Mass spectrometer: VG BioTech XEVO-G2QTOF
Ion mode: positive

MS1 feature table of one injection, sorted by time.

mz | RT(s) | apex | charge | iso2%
97.969 | 5 | 3.5e2 | - | -
145.930 | 6 | 3.9e2 | - | -
182.985 | 7 | 5.8e2 | - | -
163.938 | 7 | 4.0e2 | - | -
143.959 | 7 | 4.8e2 | - | -
113.964 | 9 | 6.8e2 | - | -
158.003 | 9 | 4.1e2 | - | -
182.984 | 11 | 5.9e2 | - | -
117.936 | 11 | 3.8e2 | - | -
143.959 | 12 | 4.1e2 | - | -
182.985 | 13 | 6.3e2 | - | -
145.930 | 13 | 3.5e2 | - | -
117.933 | 13 | 4.0e2 | - | -
117.937 | 14 | 3.9e2 | - | -
158.003 | 15 | 4.1e2 | - | -
118.942 | 16 | 6.0e2 | - | -
159.964 | 16 | 3.8e2 | - | -
143.961 | 16 | 4.5e2 | - | -
113.961 | 16 | 4.2e2 | - | -
182.983 | 18 | 3.8e2 | - | -
143.959 | 18 | 4.6e2 | - | -
163.940 | 18 | 5.4e2 | - | -
117.936 | 19 | 3.5e2 | - | -
117.934 | 20 | 4.3e2 | - | -
135.946 | 20 | 6.2e2 | - | -
96.960 | 20 | 3.6e2 | - | -
184.986 | 22 | 4.2e2 | - | -
182.985 | 23 | 5.7e2 | - | -
113.961 | 23 | 4.1e2 | - | -
158.000 | 23 | 3.5e2 | - | -
159.966 | 24 | 5.3e2 | - | -
159.968 | 24 | 3.9e2 | - | -
186.956 | 25 | 9.8e2 | 1 | 8
145.929 | 26 | 3.7e2 | 1 | 40
107.950 | 26 | 3.5e2 | - | -
113.963 | 26 | 6.2e2 | - | -
158.002 | 26 | 4.8e2 | - | -
158.004 | 28 | 4.1e2 | - | -
118.942 | 28 | 5.0e2 | - | -
159.964 | 29 | 5.4e2 | - | -
182.988 | 30 | 5.1e2 | - | -
117.934 | 30 | 3.8e2 | - | -
158.003 | 31 | 3.9e2 | - | -
163.940 | 32 | 5.4e2 | 1 | -
159.965 | 33 | 3.6e2 | - | -
182.984 | 34 | 4.3e2 | - | -
145.929 | 34 | 4.2e2 | - | -
113.963 | 34 | 5.5e2 | - | -
143.959 | 34 | 4.4e2 | - | -
139.962 | 35 | 3.6e2 | - | -
163.937 | 35 | 4.2e2 | - | -
113.965 | 36 | 3.9e2 | 1 | -
182.986 | 36 | 3.8e2 | - | -
159.968 | 36 | 3.7e2 | - | -
143.956 | 36 | 4.4e2 | - | -
113.964 | 37 | 5.6e2 | - | -
186.956 | 37 | 1.0e3 | - | -
118.942 | 37 | 5.6e2 | - | -
143.957 | 38 | 4.8e2 | - | -
184.986 | 38 | 3.7e2 | 1 | 21
143.959 | 38 | 4.0e2 | - | -
159.965 | 39 | 4.1e2 | - | -
145.929 | 39 | 3.9e2 | - | -
117.934 | 40 | 4.6e2 | - | -
118.942 | 41 | 4.2e2 | - | -
231.917 | 43 | 4.1e2 | - | -
286.961 | 44 | 9.6e2 | - | -
386.926 | 44 | 6.7e2 | - | -
498.908 | 44 | 6.2e2 | 1 | -
525.909 | 44 | 4.7e2 | - | -
255.938 | 44 | 4.1e2 | - | -
100.024 | 44 | 3.8e2 | - | -
243.003 | 44 | 5.2e2 | - | -
113.010 | 44 | 4.0e2 | - | -
186.960 | 44 | 3.7e2 | - | -
296.940 | 44 | 9.7e2 | - | -
227.984 | 44 | 6.9e2 | - | -
354.934 | 44 | 6.1e2 | - | -
288.957 | 44 | 6.0e2 | - | -
452.905 | 44 | 4.6e2 | - | -
415.872 | 44 | 3.7e2 | - | -
316.951 | 44 | 3.7e2 | - | -
220.982 | 44 | 9.6e2 | - | -
524.906 | 44 | 8.1e2 | - | -
204.970 | 44 | 6.6e2 | - | -
106.004 | 44 | 5.7e2 | - | -
160.993 | 44 | 4.2e2 | - | -
116.985 | 44 | 1.0e3 | - | -
451.902 | 44 | 5.7e2 | - | -
314.951 | 44 | 6.7e2 | - | -
497.906 | 44 | 4.8e2 | - | -
271.945 | 44 | 4.7e2 | - | -
498.915 | 44 | 4.6e2 | - | -
583.898 | 44 | 4.1e2 | - | -
227.991 | 44 | 3.9e2 | - | -
356.935 | 44 | 3.6e2 | - | -
496.910 | 44 | 6.2e2 | - | -
643.883 | 44 | 5.4e2 | - | -
610.889 | 44 | 4.6e2 | - | -
411.922 | 44 | 9.4e2 | - | -
314.957 | 44 | 8.5e2 | - | -
525.903 | 44 | 7.8e2 | - | -
450.902 | 44 | 7.1e2 | - | -
157.014 | 44 | 6.0e2 | - | -
228.969 | 44 | 5.6e2 | - | -
240.952 | 44 | 5.6e2 | - | -
356.928 | 44 | 5.2e2 | - | -
272.943 | 44 | 5.1e2 | - | -
584.897 | 44 | 4.6e2 | - | -
66.019 | 44 | 4.6e2 | - | -
88.990 | 45 | 7.9e2 | - | -
87.993 | 45 | 7.2e2 | - | -
243.997 | 45 | 5.4e2 | - | -
585.894 | 45 | 3.8e2 | 1 | -
82.537 | 45 | 7.5e2 | - | -
354.933 | 45 | 6.0e2 | - | -
612.888 | 45 | 5.3e2 | - | -
288.953 | 45 | 4.7e2 | - | -
231.926 | 45 | 3.8e2 | - | -
468.912 | 45 | 3.6e2 | - | -
296.942 | 45 | 1.0e3 | - | -
639.902 | 45 | 8.7e2 | - | -
612.897 | 45 | 6.2e2 | - | -
524.913 | 45 | 4.3e2 | - | -
611.890 | 45 | 3.9e2 | - | -
582.895 | 45 | 3.8e2 | - | -
499.903 | 45 | 3.8e2 | - | -
297.942 | 45 | 3.7e2 | - | -
107.000 | 45 | 6.5e2 | - | -
413.877 | 45 | 6.3e2 | - | -
527.903 | 45 | 4.7e2 | - | -
140.961 | 45 | 4.5e2 | - | -
451.901 | 45 | 4.5e2 | - | -
298.941 | 45 | 5.5e2 | - | -
452.905 | 45 | 5.1e2 | - | -
526.890 | 45 | 4.5e2 | - | -
68.981 | 45 | 9.6e2 | - | -
82.013 | 45 | 8.9e2 | - | -
526.903 | 45 | 7.3e2 | - | -
411.927 | 45 | 7.3e2 | - | -
73.531 | 45 | 7.1e2 | - | -
287.960 | 45 | 6.1e2 | - | -
386.924 | 45 | 6.0e2 | - | -
204.965 | 45 | 5.2e2 | - | -
643.894 | 45 | 4.9e2 | - | -
240.956 | 45 | 4.8e2 | - | -
240.917 | 45 | 3.5e2 | - | -
271.949 | 45 | 6.3e2 | - | -
219.985 | 45 | 6.3e2 | - | -
613.891 | 45 | 4.3e2 | - | -
414.870 | 45 | 4.0e2 | - | -
113.010 | 45 | 3.8e2 | - | -
316.954 | 45 | 3.5e2 | - | -
286.960 | 45 | 9.6e2 | - | -
296.945 | 45 | 8.1e2 | - | -
411.922 | 45 | 7.5e2 | - | -
413.868 | 45 | 7.5e2 | - | -
140.964 | 45 | 3.6e2 | - | -
243.994 | 46 | 4.2e2 | - | -
413.922 | 46 | 4.1e2 | - | -
314.954 | 46 | 9.1e2 | - | -
66.019 | 46 | 4.7e2 | - | -
158.010 | 46 | 4.2e2 | - | -
94.045 | 46 | 9.2e2 | - | -
227.987 | 46 | 5.4e2 | - | -
354.929 | 46 | 3.8e2 | - | -
265.931 | 46 | 4.0e2 | - | -
158.959 | 46 | 3.5e2 | - | -
640.865 | 46 | 6.2e2 | - | -
116.983 | 46 | 3.8e2 | - | -
149.951 | 46 | 5.3e2 | - | -
198.941 | 46 | 5.2e2 | - | -
125.986 | 46 | 3.7e2 | - | -
324.212 | 46 | 3.6e2 | - | -
134.002 | 46 | 5.0e2 | - | -
352.883 | 47 | 7.5e2 | - | -
352.891 | 47 | 4.3e2 | - | -
434.844 | 47 | 5.2e2 | - | -
686.737 | 47 | 6.1e2 | - | -
602.767 | 47 | 5.5e2 | - | -
146.165 | 47 | 5.5e2 | - | -
824.635 | 47 | 5.8e2 | - | -
520.791 | 47 | 3.5e2 | - | -
574.751 | 47 | 8.9e2 | - | -
572.742 | 47 | 5.4e2 | - | -
492.784 | 47 | 4.4e2 | - | -
1078.509 | 47 | 4.3e2 | - | -
740.675 | 48 | 7.9e2 | 1 | 80
710.664 | 48 | 8.9e2 | - | -
658.723 | 48 | 5.8e2 | - | -
826.638 | 48 | 4.0e2 | - | -
994.557 | 48 | 3.7e2 | - | -
1146.481 | 48 | 3.9e2 | 1 | -
910.602 | 48 | 3.7e2 | - | -
376.806 | 48 | 7.7e2 | - | -
921.536 | 48 | 3.7e2 | - | -
526.753 | 48 | 8.2e2 | - | -
1005.534 | 48 | 6.2e2 | - | -
210.880 | 48 | 5.5e2 | - | -
714.659 | 48 | 4.6e2 | - | -
528.753 | 48 | 4.0e2 | - | -
293.846 | 48 | 3.9e2 | - | -
882.570 | 49 | 5.1e2 | - | -
1300.403 | 49 | 9.9e2 | - | -
922.556 | 49 | 8.8e2 | 1 | -
1175.438 | 49 | 7.1e2 | - | -
1258.400 | 49 | 6.3e2 | - | -
1088.483 | 49 | 4.5e2 | - | -
274.872 | 49 | 7.0e2 | - | -
1341.361 | 49 | 5.5e2 | - | -
1382.322 | 49 | 5.2e2 | 1 | -
1426.346 | 49 | 3.9e2 | - | -
1342.360 | 49 | 7.6e2 | 1 | -
1047.474 | 49 | 7.4e2 | - | -
1298.386 | 49 | 6.9e2 | 1 | -
1217.396 | 49 | 5.9e2 | - | -
1050.471 | 49 | 5.4e2 | - | -
442.796 | 49 | 5.2e2 | - | -
1343.351 | 49 | 4.4e2 | - | -
1260.412 | 49 | 4.4e2 | - | -
1469.309 | 49 | 4.1e2 | - | -
1172.436 | 49 | 4.0e2 | - | -
1006.522 | 49 | 1.0e3 | 1 | -
1050.498 | 49 | 8.1e2 | - | -
1468.284 | 49 | 6.5e2 | - | -
1257.406 | 49 | 6.3e2 | - | -
1134.474 | 49 | 5.7e2 | - | -
1007.492 | 49 | 4.8e2 | - | -
1341.342 | 49 | 4.1e2 | - | -
1385.368 | 49 | 4.0e2 | - | -
1258.426 | 49 | 3.9e2 | - | -
1089.477 | 49 | 9.9e2 | 1 | -
1215.419 | 49 | 8.2e2 | - | -
293.851 | 49 | 6.8e2 | - | -
1174.941 | 49 | 4.2e2 | 1 | -
1218.383 | 49 | 4.0e2 | - | -
1218.452 | 49 | 3.5e2 | - | -
1384.341 | 49 | 9.8e2 | 1 | 84
1089.495 | 49 | 9.3e2 | - | -
1217.421 | 49 | 7.6e2 | 1 | 42
1470.296 | 49 | 5.6e2 | - | -
1004.514 | 49 | 5.4e2 | - | -
1382.346 | 49 | 5.3e2 | - | -
1176.435 | 49 | 4.3e2 | - | -
1049.499 | 49 | 1.0e3 | - | -
965.524 | 49 | 9.5e2 | - | -
210.883 | 49 | 8.7e2 | - | -
1173.445 | 49 | 7.1e2 | - | -
920.559 | 49 | 5.9e2 | - | -
1214.434 | 49 | 5.6e2 | - | -
1004.545 | 49 | 4.4e2 | - | -
376.809 | 49 | 9.9e2 | - | -
879.578 | 49 | 6.8e2 | - | -
1259.395 | 49 | 6.1e2 | 1 | 56
923.544 | 49 | 6.0e2 | - | -
1092.466 | 49 | 5.6e2 | - | -
1220.376 | 49 | 5.5e2 | 1 | -
921.555 | 50 | 1.0e3 | - | -
1302.370 | 50 | 9.2e2 | 1 | 79
1136.435 | 50 | 7.2e2 | - | -
882.554 | 50 | 6.4e2 | - | -
1130.484 | 50 | 5.6e2 | - | -
881.581 | 50 | 5.0e2 | - | -
1471.282 | 50 | 4.1e2 | - | -
1426.310 | 50 | 4.0e2 | 1 | -
1385.319 | 50 | 3.5e2 | - | -
548.695 | 50 | 7.5e2 | - | -
1052.455 | 50 | 5.1e2 | - | -
1009.497 | 50 | 4.6e2 | - | -
1299.382 | 50 | 4.5e2 | - | -
967.520 | 50 | 4.1e2 | 1 | 71
545.731 | 50 | 6.3e2 | - | -
1049.509 | 50 | 5.9e2 | - | -
968.491 | 50 | 5.3e2 | 1 | -
1091.466 | 50 | 5.3e2 | - | -
442.790 | 50 | 5.2e2 | - | -
1135.431 | 50 | 5.0e2 | - | -
1174.422 | 50 | 4.5e2 | - | -
1387.307 | 50 | 4.3e2 | 1 | -
1093.458 | 50 | 4.3e2 | - | -
718.614 | 50 | 8.7e2 | - | -
802.582 | 50 | 6.4e2 | - | -
1344.344 | 50 | 4.2e2 | - | -
1224.362 | 50 | 3.5e2 | - | -
1050.484 | 50 | 9.0e2 | - | -
884.535 | 50 | 6.9e2 | - | -
210.880 | 50 | 5.0e2 | - | -
798.608 | 50 | 5.0e2 | - | -
634.651 | 50 | 1.0e3 | - | -
718.601 | 50 | 8.8e2 | - | -
1138.405 | 50 | 5.7e2 | - | -
1140.417 | 50 | 4.5e2 | - | -
970.490 | 50 | 4.4e2 | - | -
886.540 | 50 | 4.4e2 | - | -
886.518 | 50 | 4.3e2 | - | -
601.771 | 50 | 4.1e2 | - | -
1051.472 | 50 | 3.8e2 | - | -
716.621 | 50 | 9.8e2 | - | -
211.082 | 50 | 3.9e2 | - | -
466.725 | 50 | 8.6e2 | - | -
800.575 | 50 | 8.1e2 | - | -
265.926 | 50 | 6.6e2 | - | -
298.803 | 50 | 6.5e2 | - | -
550.692 | 50 | 5.8e2 | - | -
616.663 | 50 | 3.6e2 | - | -
517.805 | 50 | 5.0e2 | - | -
349.884 | 51 | 1.0e3 | - | -
448.743 | 51 | 1.0e3 | - | -
331.873 | 51 | 6.9e2 | - | -
284.817 | 51 | 3.5e2 | - | -
534.701 | 51 | 9.5e2 | - | -
450.743 | 51 | 6.8e2 | - | -
333.886 | 51 | 4.6e2 | - | -
538.659 | 51 | 4.4e2 | - | -
383.072 | 51 | 3.8e2 | - | -
534.708 | 51 | 7.7e2 | - | -
183.961 | 51 | 6.2e2 | - | -
195.977 | 51 | 6.9e2 | - | -
370.737 | 51 | 6.5e2 | - | -
386.728 | 51 | 6.4e2 | - | -
105.109 | 51 | 5.7e2 | - | -
211.085 | 51 | 5.7e2 | - | -
165.966 | 51 | 9.0e2 | - | -
321.841 | 51 | 5.5e2 | - | -
421.792 | 51 | 4.7e2 | - | -
175.119 | 51 | 9.8e2 | - | -
261.929 | 51 | 8.0e2 | - | -
410.984 | 51 | 7.0e2 | - | -
360.715 | 51 | 5.2e2 | - | -
383.835 | 51 | 4.8e2 | - | -
435.802 | 51 | 4.4e2 | - | -
388.729 | 51 | 3.9e2 | - | -
350.779 | 51 | 5.6e2 | - | -
336.950 | 51 | 5.0e2 | - | -
484.718 | 51 | 5.0e2 | - | -
342.109 | 51 | 4.4e2 | - | -
106.050 | 51 | 4.3e2 | - | -
222.985 | 51 | 4.1e2 | - | -
533.793 | 51 | 3.5e2 | - | -
484.701 | 52 | 9.3e2 | - | -
397.857 | 52 | 7.2e2 | - | -
296.063 | 52 | 3.9e2 | - | -
486.693 | 52 | 3.6e2 | - | -
373.029 | 52 | 8.1e2 | 1 | -
620.629 | 52 | 5.8e2 | - | -
116.034 | 52 | 5.2e2 | - | -
176.894 | 52 | 3.7e2 | - | -
258.146 | 52 | 6.7e2 | - | -
310.829 | 52 | 6.0e2 | - | -
176.889 | 52 | 5.7e2 | - | -
298.994 | 52 | 9.5e2 | - | -
286.140 | 52 | 6.0e2 | - | -
394.978 | 52 | 3.8e2 | - | -
81.034 | 52 | 6.7e2 | - | -
181.070 | 52 | 1.0e3 | - | -
247.060 | 52 | 4.4e2 | - | -
357.028 | 53 | 5.1e2 | - | -
394.983 | 53 | 4.6e2 | - | -
159.076 | 53 | 3.8e2 | - | -
120.063 | 53 | 6.5e2 | - | -
570.802 | 53 | 4.5e2 | - | -
120.066 | 53 | 6.5e2 | 1 | -
261.034 | 53 | 5.9e2 | - | -
472.833 | 53 | 4.1e2 | - | -
357.245 | 53 | 3.7e2 | - | -
331.961 | 54 | 4.6e2 | - | -
490.179 | 54 | 3.8e2 | - | -
118.086 | 54 | 9.4e2 | - | -
310.813 | 54 | 4.4e2 | - | -
256.130 | 54 | 3.8e2 | - | -
285.014 | 54 | 4.7e2 | - | -
290.966 | 54 | 4.0e2 | - | -
174.883 | 54 | 7.7e2 | - | -
179.128 | 54 | 3.8e2 | - | -
323.983 | 54 | 3.6e2 | - | -
143.081 | 54 | 5.3e2 | - | -
353.077 | 54 | 4.3e2 | - | -
205.087 | 54 | 3.6e2 | - | -
331.884 | 54 | 3.5e2 | - | -
173.021 | 54 | 9.5e2 | - | -
305.968 | 54 | 4.8e2 | - | -
331.961 | 55 | 3.9e2 | - | -
130.966 | 55 | 8.7e2 | - | -
210.927 | 55 | 3.8e2 | - | -
140.994 | 55 | 6.9e2 | - | -
241.893 | 55 | 4.4e2 | - | -
184.070 | 55 | 4.2e2 | - | -
128.950 | 55 | 4.7e2 | - | -
456.121 | 55 | 3.6e2 | - | -
259.902 | 55 | 8.2e2 | - | -
114.971 | 55 | 6.2e2 | - | -
140.996 | 55 | 6.6e2 | - | -
249.035 | 55 | 5.5e2 | - | -
293.064 | 55 | 5.3e2 | - | -
141.959 | 55 | 3.6e2 | - | -
153.075 | 55 | 3.8e2 | - | -
467.881 | 55 | 3.6e2 | - | -
335.983 | 55 | 4.3e2 | - | -
476.164 | 56 | 5.4e2 | - | -
429.932 | 56 | 4.8e2 | - | -
